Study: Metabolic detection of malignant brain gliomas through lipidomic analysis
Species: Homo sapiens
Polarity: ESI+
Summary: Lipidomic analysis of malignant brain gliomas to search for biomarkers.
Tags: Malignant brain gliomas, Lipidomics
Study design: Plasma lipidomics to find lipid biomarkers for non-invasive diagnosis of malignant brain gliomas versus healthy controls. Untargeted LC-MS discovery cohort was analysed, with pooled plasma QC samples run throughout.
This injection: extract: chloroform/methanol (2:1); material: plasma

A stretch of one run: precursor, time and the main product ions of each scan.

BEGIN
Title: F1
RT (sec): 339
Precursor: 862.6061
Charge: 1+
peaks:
{805.5541, 5}
{804.5544, 21}
{184.0733, 100}
{125.0000, 8}
{86.0970, 17}
END

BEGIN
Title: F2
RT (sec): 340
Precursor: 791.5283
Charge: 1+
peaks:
{724.5414, 26}
{723.5416, 100}
{665.4699, 4}
{664.4657, 23}
{541.4754, 28}
{540.4753, 93}
{184.0741, 4}
{146.9818, 44}
{86.0971, 43}
END

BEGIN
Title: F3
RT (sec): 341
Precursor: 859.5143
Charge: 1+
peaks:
{724.5474, 31}
{723.5409, 100}
{716.1605, 6}
{665.4742, 8}
{664.4694, 23}
{541.4750, 16}
{540.4740, 68}
{468.5678, 5}
{378.4128, 4}
{326.1577, 5}
{280.2625, 8}
{262.2535, 28}
{184.0745, 7}
{160.9677, 4}
{146.9822, 28}
{86.0970, 39}
END

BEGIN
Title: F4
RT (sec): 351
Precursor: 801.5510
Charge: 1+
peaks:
{776.1902, 6}
{683.9479, 5}
{562.5827, 4}
{536.2878, 4}
{521.3839, 4}
{373.1773, 4}
{312.3378, 5}
{302.9396, 21}
{252.9844, 4}
{234.9507, 18}
{220.1776, 8}
{219.1745, 100}
{184.0733, 33}
{146.9828, 4}
{90.9771, 28}
{86.0970, 5}
END

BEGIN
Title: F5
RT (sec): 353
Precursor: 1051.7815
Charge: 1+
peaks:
{554.3931, 19}
{553.3900, 100}
{313.1806, 44}
END

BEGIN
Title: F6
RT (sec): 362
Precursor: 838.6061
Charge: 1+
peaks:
{781.5576, 5}
{780.5541, 20}
{184.0733, 100}
{125.0001, 7}
{86.0970, 17}
END

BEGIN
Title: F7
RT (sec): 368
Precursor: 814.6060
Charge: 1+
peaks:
{757.5571, 5}
{756.5536, 18}
{184.0733, 100}
{125.0000, 8}
{86.0970, 18}
END

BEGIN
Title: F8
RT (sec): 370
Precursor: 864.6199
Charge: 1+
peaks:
{807.5731, 8}
{806.5693, 20}
{184.0734, 100}
{124.9999, 9}
{86.0970, 18}
END

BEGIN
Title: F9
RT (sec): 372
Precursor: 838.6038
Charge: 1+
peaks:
{781.5591, 6}
{780.5531, 21}
{184.0734, 100}
{125.0000, 8}
{86.0970, 20}
END

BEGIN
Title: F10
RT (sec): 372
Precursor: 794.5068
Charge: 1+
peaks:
{794.5173, 13}
{735.4351, 9}
{185.0765, 13}
{184.0734, 100}
{162.9559, 6}
{125.0000, 12}
{86.0971, 28}
END

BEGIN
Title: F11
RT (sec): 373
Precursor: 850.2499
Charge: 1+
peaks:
{792.5518, 5}
{445.1176, 23}
{429.0891, 21}
{372.1026, 10}
{371.1017, 56}
{360.0284, 5}
{359.0288, 40}
{356.0704, 16}
{355.0702, 75}
{300.0626, 4}
{299.0621, 62}
{297.0829, 9}
{286.0096, 9}
{285.0098, 65}
{283.0296, 8}
{281.0530, 10}
{239.0952, 9}
{225.0422, 29}
{223.0633, 20}
{184.0732, 38}
{167.0554, 24}
{149.0454, 5}
{91.0579, 100}
{86.0971, 10}
{73.0475, 74}
END

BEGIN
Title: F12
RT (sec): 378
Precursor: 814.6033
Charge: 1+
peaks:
{757.5569, 7}
{756.5534, 23}
{184.0733, 100}
{125.0000, 7}
{86.0970, 14}
END

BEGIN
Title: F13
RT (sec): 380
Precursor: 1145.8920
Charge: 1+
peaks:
{585.4445, 20}
{584.4415, 100}
{549.4681, 11}
{548.4649, 51}
{320.2563, 7}
{280.2635, 4}
END

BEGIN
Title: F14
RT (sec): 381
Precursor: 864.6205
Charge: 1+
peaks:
{807.5676, 5}
{806.5676, 15}
{184.0733, 100}
{125.0000, 8}
{86.0970, 15}
END

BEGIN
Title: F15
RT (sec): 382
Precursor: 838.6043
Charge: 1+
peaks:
{781.5549, 5}
{780.5536, 18}
{184.0734, 100}
{125.0000, 8}
{86.0971, 17}
END

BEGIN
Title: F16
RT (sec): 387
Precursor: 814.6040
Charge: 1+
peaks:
{757.5571, 6}
{756.5534, 20}
{184.0734, 100}
{125.0000, 8}
{86.0970, 15}
END

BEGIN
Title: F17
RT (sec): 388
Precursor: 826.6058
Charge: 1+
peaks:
{769.5564, 5}
{768.5530, 17}
{184.0733, 100}
{125.0000, 7}
{86.0970, 14}
END

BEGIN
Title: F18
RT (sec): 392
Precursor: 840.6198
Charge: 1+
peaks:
{783.5737, 5}
{782.5677, 17}
{184.0734, 100}
{125.0000, 9}
{86.0971, 14}
END

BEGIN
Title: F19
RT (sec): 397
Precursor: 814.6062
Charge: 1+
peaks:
{757.5613, 5}
{756.5533, 19}
{184.0734, 100}
{125.0001, 9}
{86.0970, 17}
END

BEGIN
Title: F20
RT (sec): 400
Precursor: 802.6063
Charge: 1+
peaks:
{745.5571, 5}
{744.5535, 19}
{184.0734, 100}
{125.0000, 8}
{86.0970, 15}
END

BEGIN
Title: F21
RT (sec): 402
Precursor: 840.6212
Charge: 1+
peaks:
{783.5731, 6}
{782.5694, 20}
{184.0734, 100}
{125.0001, 9}
{86.0970, 17}
END

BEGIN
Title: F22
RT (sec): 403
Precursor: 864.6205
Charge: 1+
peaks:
{807.5728, 6}
{806.5690, 18}
{184.0733, 100}
{125.0000, 10}
{86.0970, 19}
END

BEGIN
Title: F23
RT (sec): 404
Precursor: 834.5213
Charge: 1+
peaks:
{767.5389, 6}
{766.5340, 25}
{583.4689, 10}
{561.4879, 5}
{185.0772, 13}
{184.0734, 100}
{146.9818, 26}
{124.9999, 12}
{86.0970, 25}
END

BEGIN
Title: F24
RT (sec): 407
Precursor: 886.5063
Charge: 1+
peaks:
{886.5074, 29}
{829.5529, 35}
{828.5496, 100}
{769.4818, 19}
{646.4880, 18}
{645.4847, 66}
{623.5016, 11}
{146.9818, 78}
{95.0860, 4}
{86.0971, 51}
{71.0863, 4}
END

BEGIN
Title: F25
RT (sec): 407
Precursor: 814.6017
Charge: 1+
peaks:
{757.5601, 7}
{756.5532, 17}
{184.0734, 100}
{125.0000, 8}
{86.0970, 19}
END

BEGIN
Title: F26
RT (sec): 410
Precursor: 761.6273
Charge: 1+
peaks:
{703.5748, 11}
{184.0734, 100}
{125.0002, 8}
{86.0971, 13}
END

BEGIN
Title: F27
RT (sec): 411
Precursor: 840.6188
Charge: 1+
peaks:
{783.5736, 5}
{782.5691, 18}
{184.0734, 100}
{125.0000, 8}
{86.0970, 16}
END

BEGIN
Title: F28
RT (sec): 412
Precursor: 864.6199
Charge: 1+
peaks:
{807.5725, 7}
{806.5687, 16}
{184.0734, 100}
{125.0000, 10}
{86.0970, 19}
END

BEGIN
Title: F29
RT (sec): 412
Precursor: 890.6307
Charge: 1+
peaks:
{833.5856, 6}
{832.5839, 22}
{184.0733, 100}
{125.0000, 9}
{86.0970, 17}
END

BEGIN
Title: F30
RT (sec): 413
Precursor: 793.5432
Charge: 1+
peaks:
{734.4803, 5}
{726.5614, 20}
{725.5563, 58}
{666.4843, 18}
{609.4827, 6}
{543.4944, 11}
{542.4906, 51}
{184.0734, 100}
{146.9818, 49}
{125.0002, 13}
{86.0970, 59}
{71.0737, 7}
END
